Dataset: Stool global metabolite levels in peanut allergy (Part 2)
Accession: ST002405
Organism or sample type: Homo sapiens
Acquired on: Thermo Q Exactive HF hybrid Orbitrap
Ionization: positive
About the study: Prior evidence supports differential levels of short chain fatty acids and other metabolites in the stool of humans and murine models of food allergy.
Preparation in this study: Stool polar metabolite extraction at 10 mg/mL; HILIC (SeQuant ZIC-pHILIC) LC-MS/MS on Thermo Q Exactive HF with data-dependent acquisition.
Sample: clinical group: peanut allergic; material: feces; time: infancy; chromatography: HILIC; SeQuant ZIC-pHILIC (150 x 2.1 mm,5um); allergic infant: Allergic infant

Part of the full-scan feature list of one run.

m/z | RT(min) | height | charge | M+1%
166.0603 | 6.99 | 1.6e5 | - | -
96.2219 | 6.99 | 1.5e5 | - | -
216.1431 | 7.02 | 9.2e5 | - | -
207.1126 | 7.02 | 4.9e5 | - | -
333.1723 | 7.02 | 4.7e5 | - | -
182.0814 | 7.02 | 4.6e5 | - | -
120.1048 | 7.02 | 4.2e5 | - | -
159.1131 | 7.02 | 3.9e5 | - | -
99.0446 | 7.02 | 3.0e5 | - | -
292.1274 | 7.02 | 2.9e5 | - | -
278.1155 | 7.02 | 2.8e5 | - | -
327.1539 | 7.02 | 2.7e5 | - | -
413.2045 | 7.02 | 2.7e5 | - | -
276.1451 | 7.02 | 2.6e5 | - | -
243.1332 | 7.02 | 2.5e5 | - | -
131.0704 | 7.02 | 2.3e5 | - | -
91.0549 | 7.02 | 2.2e5 | - | -
77.9417 | 7.02 | 1.9e5 | - | -
107.8775 | 7.02 | 1.7e5 | - | -
70.0650 | 7.02 | 1.6e5 | - | -
129.1051 | 7.05 | 7.3e5 | - | -
131.0496 | 7.05 | 6.1e5 | - | -
224.0925 | 7.05 | 5.7e5 | - | -
381.1850 | 7.05 | 4.3e5 | - | -
89.1079 | 7.05 | 4.1e5 | - | -
212.1127 | 7.05 | 3.5e5 | - | -
91.0546 | 7.05 | 3.4e5 | - | -
318.1463 | 7.05 | 3.0e5 | - | -
166.1639 | 7.05 | 3.0e5 | - | -
406.2072 | 7.05 | 3.0e5 | - | -
166.0099 | 7.05 | 2.8e5 | - | -
178.0534 | 7.05 | 2.5e5 | - | -
204.0867 | 7.05 | 2.4e5 | - | -
143.0703 | 7.05 | 2.4e5 | - | -
194.1027 | 7.05 | 1.9e5 | - | -
112.0874 | 7.05 | 1.8e5 | - | -
341.1821 | 7.05 | 1.8e5 | - | -
229.0296 | 7.05 | 1.5e5 | - | -
118.0655 | 7.07 | 8.9e5 | - | -
280.1379 | 7.07 | 8.6e5 | - | -
241.1281 | 7.07 | 7.5e5 | - | -
235.1198 | 7.07 | 5.0e5 | - | -
164.0744 | 7.07 | 4.6e5 | - | -
253.1172 | 7.07 | 4.5e5 | - | -
190.0864 | 7.07 | 4.5e5 | - | -
316.1488 | 7.07 | 3.0e5 | - | -
134.0814 | 7.07 | 2.9e5 | - | -
77.0389 | 7.07 | 2.7e5 | - | -
163.0798 | 7.07 | 2.4e5 | - | -
327.1565 | 7.07 | 2.3e5 | - | -
329.1811 | 7.07 | 2.2e5 | - | -
408.1962 | 7.07 | 1.9e5 | - | -
120.0580 | 7.07 | 1.9e5 | - | -
166.0575 | 7.07 | 1.8e5 | - | -
318.1502 | 7.07 | 1.7e5 | - | -
296.1602 | 7.07 | 1.4e5 | - | -
359.2635 | 7.10 | 6.0e5 | - | -
409.1620 | 7.10 | 4.3e5 | - | -
224.1144 | 7.10 | 4.3e5 | - | -
409.1661 | 7.10 | 4.3e5 | - | -
263.1093 | 7.10 | 4.1e5 | - | -
167.1291 | 7.10 | 3.9e5 | - | -
166.5942 | 7.10 | 2.7e5 | - | -
156.0656 | 7.10 | 2.6e5 | - | -
204.1236 | 7.10 | 2.3e5 | - | -
402.2095 | 7.10 | 2.2e5 | - | -
165.5811 | 7.10 | 2.1e5 | - | -
243.1348 | 7.10 | 2.1e5 | - | -
146.9808 | 7.10 | 1.6e5 | - | -
339.1530 | 7.10 | 1.4e5 | - | -
303.1264 | 7.12 | 4.5e5 | - | -
137.0747 | 7.12 | 4.5e5 | - | -
188.1114 | 7.12 | 4.2e5 | - | -
295.1566 | 7.12 | 3.8e5 | - | -
236.1847 | 7.12 | 3.3e5 | - | -
175.0796 | 7.12 | 2.9e5 | - | -
70.0657 | 7.12 | 2.7e5 | - | -
196.0606 | 7.12 | 2.7e5 | - | -
120.0660 | 7.12 | 2.5e5 | - | -
117.0552 | 7.12 | 2.3e5 | - | -
162.1129 | 7.12 | 2.2e5 | - | -
227.1392 | 7.12 | 2.1e5 | - | -
246.1080 | 7.12 | 1.8e5 | - | -
284.1230 | 7.12 | 1.7e5 | - | -
165.6194 | 7.12 | 1.7e5 | - | -
323.1448 | 7.12 | 1.6e5 | - | -
228.3360 | 7.12 | 1.6e5 | - | -
359.2669 | 7.16 | 5.5e5 | - | -
346.1956 | 7.16 | 3.0e5 | - | -
279.1353 | 7.16 | 2.8e5 | - | -
98.0607 | 7.16 | 2.4e5 | - | -
303.1649 | 7.16 | 2.2e5 | - | -
292.1306 | 7.16 | 1.8e5 | - | -
284.1251 | 7.16 | 1.5e5 | - | -
152.1286 | 7.16 | 1.5e5 | - | -
318.1810 | 7.16 | 1.5e5 | - | -
159.0282 | 7.18 | 1.0e6 | - | -
258.1537 | 7.18 | 7.3e5 | - | -
364.1597 | 7.18 | 6.8e5 | - | -
138.0433 | 7.18 | 6.7e5 | - | -
